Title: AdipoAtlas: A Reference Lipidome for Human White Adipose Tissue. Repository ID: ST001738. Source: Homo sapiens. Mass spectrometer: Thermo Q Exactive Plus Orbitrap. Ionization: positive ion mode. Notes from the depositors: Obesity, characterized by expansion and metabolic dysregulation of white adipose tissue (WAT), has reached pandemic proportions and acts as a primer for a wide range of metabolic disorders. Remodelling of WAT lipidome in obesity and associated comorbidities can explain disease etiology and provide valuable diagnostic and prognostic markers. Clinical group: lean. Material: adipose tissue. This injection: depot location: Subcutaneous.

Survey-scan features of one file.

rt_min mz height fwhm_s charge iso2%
39.37 177.055 1.9e6 2 - -
39.37 125.986 1.9e6 3 - -
39.38 158.027 2.5e7 3 - -
39.38 214.085 2.2e6 5 - -
39.40 141.000 7.6e6 5 - -
39.41 158.027 2.6e7 11 - -
39.45 125.986 1.8e6 7 - -
39.46 103.956 5.1e6 3 - -
39.46 214.084 2.0e6 10 - -
39.46 159.030 1.9e6 16 - -
39.47 216.085 1.4e7 38 - -
39.47 146.980 8.9e6 8 - -
39.48 214.084 2.2e6 6 - -
39.49 144.982 2.0e7 6 - -
39.50 214.095 2.3e6 42 - -
39.52 145.017 2.4e6 11 - -
39.52 105.954 2.4e6 9 - -
39.54 198.185 1.5e7 18 - -
39.54 146.980 9.2e6 5 - -
39.54 103.956 5.0e6 5 - -
39.54 149.023 3.4e6 3 - -
39.54 159.030 1.7e6 2 - -
39.56 125.986 1.9e6 6 - -
39.58 177.055 2.2e6 14 - -
39.59 141.000 7.9e6 12 - -
39.60 149.023 3.4e6 6 - -
39.61 144.982 2.0e7 7 - -
39.61 105.954 2.4e6 6 - -
39.62 125.986 1.8e6 4 1 -
39.65 103.132 8.6e6 4 - -
39.65 146.980 9.2e6 8 1 -
39.68 149.023 3.3e6 3 - -
39.69 158.027 2.5e7 4 - -
39.72 158.027 2.7e7 6 1 -
39.72 216.085 1.5e7 59 1 -
39.72 141.000 8.2e6 19 - -
39.72 103.956 5.3e6 3 - -
39.72 105.954 2.6e6 6 - -
39.77 214.084 2.4e6 19 - -
39.78 177.055 2.2e6 12 - -
39.78 159.011 2.4e6 64 - -
39.78 125.986 1.8e6 10 - -
39.80 158.027 2.5e7 3 1 5
39.80 100.076 4.1e6 11 - -
39.81 105.954 2.4e6 7 - -
39.82 144.982 2.0e7 10 - -
39.82 146.980 9.4e6 9 - -
39.82 103.956 5.6e6 6 - -
39.84 144.982 1.8e7 4 - -
39.85 214.084 2.5e6 15 - -
39.85 177.055 2.1e6 3 - -
39.88 100.076 4.0e6 11 - -
39.90 103.956 4.9e6 4 - -
39.92 146.980 9.7e6 2 - -
39.93 144.982 2.1e7 4 - -
39.93 149.023 3.6e6 12 - -
39.93 164.013 2.8e6 60 - -
39.94 103.956 5.3e6 3 - -
39.94 105.954 2.5e6 12 - -
39.98 158.027 2.5e7 5 - -
39.98 125.986 2.0e6 12 - -
40.01 177.055 2.2e6 27 - -
40.02 149.023 3.3e6 5 - -
40.02 214.085 2.2e6 19 - -
40.05 199.189 2.0e6 22 - -
40.08 158.027 2.6e7 3 - -
40.10 125.986 1.8e6 6 - -
40.11 214.085 2.3e6 10 - -
40.12 158.027 2.6e7 5 - -
40.12 141.000 8.2e6 13 - -
40.12 103.956 5.5e6 9 - -
40.12 105.954 2.6e6 10 - -
40.13 198.185 1.5e7 62 - -
40.13 146.980 9.8e6 15 - -
40.14 149.023 3.4e6 5 - -
40.15 145.017 2.6e6 17 - -
40.15 212.074 2.2e6 26 - -
40.16 125.986 1.9e6 9 1 -
40.19 103.956 5.0e6 3 - -
40.19 214.085 2.6e6 7 - -
40.22 144.982 2.0e7 18 - -
40.22 103.956 5.3e6 8 - -
40.24 141.000 8.1e6 16 - -
40.28 214.084 2.2e6 7 - -
40.29 118.087 1.8e6 105 - -
40.29 125.986 1.8e6 4 - -
40.32 144.982 2.0e7 11 - -
40.34 146.980 9.2e6 3 - -
40.35 226.952 4.4e6 95 - -
40.35 177.055 2.1e6 7 - -
40.36 214.085 2.5e6 15 - -
40.36 125.986 1.8e6 3 - -
40.38 158.027 2.6e7 4 - -
40.39 103.956 5.2e6 4 - -
40.40 146.980 9.5e6 6 1 -
40.40 100.076 4.0e6 26 - -
40.40 214.095 2.4e6 73 - -
40.45 144.982 2.1e7 5 - -
40.46 103.956 5.4e6 3 - -
40.46 105.954 2.6e6 15 - -
40.47 158.027 2.6e7 4 1 4
40.48 149.023 3.5e6 8 - -
40.49 199.189 2.0e6 9 - -
40.49 125.986 1.9e6 10 - -
40.52 214.085 2.3e6 11 - -
40.54 144.982 2.0e7 3 - -
40.55 105.954 2.4e6 7 - -
40.57 103.956 5.3e6 9 - -
40.57 149.023 3.5e6 7 - -
40.59 144.982 2.0e7 4 - -
40.59 159.011 2.4e6 27 - -
40.61 177.055 2.1e6 15 - -
40.62 158.027 2.5e7 3 - -
40.62 100.076 4.2e6 13 - -
40.63 214.085 2.3e6 17 - -
40.66 149.023 3.2e6 3 - -
40.67 144.982 2.0e7 6 - -
40.67 105.954 2.4e6 5 1 -
40.71 105.954 2.1e6 2 - -
40.72 125.986 2.2e6 10 - -
40.72 199.189 1.9e6 11 - -
40.73 146.980 9.7e6 13 - -
40.74 226.952 4.3e6 6 - -
40.74 198.185 1.5e7 20 - -
40.75 214.085 2.2e6 4 - -
40.75 177.055 2.2e6 6 - -
40.76 158.027 2.5e7 9 - -
40.76 103.956 5.5e6 8 - -
40.78 158.027 2.6e7 2 - -
40.80 145.017 2.5e6 35 - -
40.83 177.055 2.2e6 14 - -
40.84 214.084 2.3e6 8 - -
40.87 144.982 2.1e7 9 - -
40.87 105.954 2.7e6 10 - -
40.88 212.074 2.1e6 37 - -
40.89 146.980 9.9e6 6 - -
40.91 125.986 2.0e6 4 - -
40.93 100.076 4.1e6 26 - -
40.93 214.084 2.3e6 8 - -
40.93 158.027 2.6e7 13 1 -
40.93 149.023 3.5e6 4 - -
40.95 125.986 1.8e6 5 - -
40.96 103.956 5.4e6 6 - -
40.96 105.954 2.5e6 7 - -
40.97 212.074 2.2e6 5 - -
40.98 141.000 7.9e6 25 - -
40.99 216.085 1.5e7 16 - -
41.00 159.011 2.3e6 19 - -
41.01 149.023 3.5e6 4 - -
41.04 125.986 1.9e6 3 - -
41.05 144.982 2.1e7 2 - -
41.05 146.980 9.8e6 6 - -
41.05 212.074 2.1e6 12 - -
41.06 103.956 5.5e6 3 - -
41.06 214.084 2.5e6 20 - -
41.07 144.982 2.1e7 6 - -
41.08 103.956 5.2e6 3 - -
41.08 145.017 2.8e6 13 - -
41.08 177.055 2.2e6 6 - -
41.08 125.986 2.0e6 2 - -
41.09 198.185 1.5e7 22 - -
41.09 149.023 3.4e6 5 - -
41.12 199.189 1.9e6 3 - -
41.12 226.952 4.3e6 169 - -
41.13 158.027 2.6e7 4 - -
41.14 103.956 5.2e6 3 - -
41.19 144.982 2.1e7 6 - -
41.19 141.000 7.5e6 4 - -
41.21 164.013 3.2e6 82 - -
41.22 149.023 3.4e6 8 - -
41.23 158.027 2.5e7 6 - -
41.23 141.000 7.6e6 6 - -
41.24 199.189 2.1e6 21 1 -
41.25 145.017 2.3e6 4 - -
41.26 125.986 1.8e6 4 1 -
41.27 212.074 2.2e6 7 - -
41.27 159.030 1.7e6 13 - -
41.29 144.982 2.1e7 8 - -
41.29 103.956 5.3e6 3 - -
41.34 103.956 5.6e6 3 - -
41.35 149.023 3.4e6 8 - -
41.35 125.986 1.9e6 8 - -
41.38 146.980 1.0e7 18 - -
41.38 141.000 7.9e6 8 - -
41.38 105.954 2.4e6 6 - -
41.39 149.023 3.3e6 4 - -
41.41 158.027 2.7e7 3 - -
41.41 177.055 2.3e6 8 - -
41.43 159.011 2.0e6 7 - -
41.46 198.185 1.5e7 21 - -
41.47 125.986 2.0e6 7 - -
41.48 105.954 2.6e6 7 - -
41.49 158.027 2.7e7 4 - -
41.49 216.085 1.5e7 30 - -
41.49 141.000 8.3e6 8 - -
41.49 103.956 5.8e6 9 - -
41.49 214.084 2.3e6 19 - -
41.50 100.076 4.2e6 38 - -
41.51 146.980 1.0e7 7 - -
41.51 164.013 3.1e6 13 - -
